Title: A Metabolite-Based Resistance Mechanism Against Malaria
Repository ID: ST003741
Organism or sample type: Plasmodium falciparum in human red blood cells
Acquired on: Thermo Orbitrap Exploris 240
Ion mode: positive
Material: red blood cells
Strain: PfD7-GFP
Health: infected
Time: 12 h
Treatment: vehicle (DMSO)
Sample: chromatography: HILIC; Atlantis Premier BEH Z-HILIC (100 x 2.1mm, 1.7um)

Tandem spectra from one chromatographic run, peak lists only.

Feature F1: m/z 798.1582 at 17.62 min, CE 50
484.4025   89.60;
462.3967   91.89;
154.8378   79.30;
98.0904   100.00;
89.0033   87.55

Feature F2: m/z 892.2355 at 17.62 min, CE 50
509.7113   60.74;
290.4086   61.77;
241.5311   57.86;
228.4212   62.21;
130.5945   56.15;
110.0713   100.00;
94.3165   72.85

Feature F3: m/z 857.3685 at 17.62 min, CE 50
629.3848   88.72;
261.1430   100.00

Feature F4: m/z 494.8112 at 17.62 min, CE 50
460.0702   73.68;
226.3627   100.00;
157.8883   78.86;
130.9773   81.05;
122.6861   80.81;
57.4536   86.47;
57.2353   71.83;
56.5952   70.95

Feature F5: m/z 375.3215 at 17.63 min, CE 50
219.1876   86.82;
217.0083   92.68;
153.9895   89.40;
127.9803   94.97;
95.9592   100.00

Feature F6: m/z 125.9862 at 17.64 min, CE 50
108.0447   100.00;
84.9598   54.88;
74.9929   56.05;
56.9592   58.69;
54.0807   53.08

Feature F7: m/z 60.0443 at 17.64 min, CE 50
60.0443   100.00;
43.0178   36.08;
42.0339   1.91

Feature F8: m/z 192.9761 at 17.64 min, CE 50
116.7741   93.26;
116.7516   92.24;
89.2631   91.21;
87.5540   93.80;
58.6186   100.00;
49.4072   87.84

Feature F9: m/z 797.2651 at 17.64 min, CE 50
778.5854   77.37;
744.6218   92.32;
679.8778   75.99;
644.2451   84.87;
630.9768   71.37;
623.5071   85.41;
605.2626   98.86;
603.2557   81.03;
558.8658   100.00;
549.6552   82.17;
449.2546   73.29;
445.4470   78.51;
442.4591   73.11;
431.3326   86.67

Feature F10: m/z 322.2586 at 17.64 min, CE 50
259.2520   74.07;
176.2509   75.24;
63.4085   100.00

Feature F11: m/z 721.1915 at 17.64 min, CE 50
300.3072   92.48;
272.4876   100.00;
225.4655   84.18;
225.4301   85.30

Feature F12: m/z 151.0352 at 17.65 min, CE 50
128.0202   47.17;
110.0090   50.83;
82.0137   47.22;
68.9823   54.05;
45.0336   100.00;
44.9279   31.67
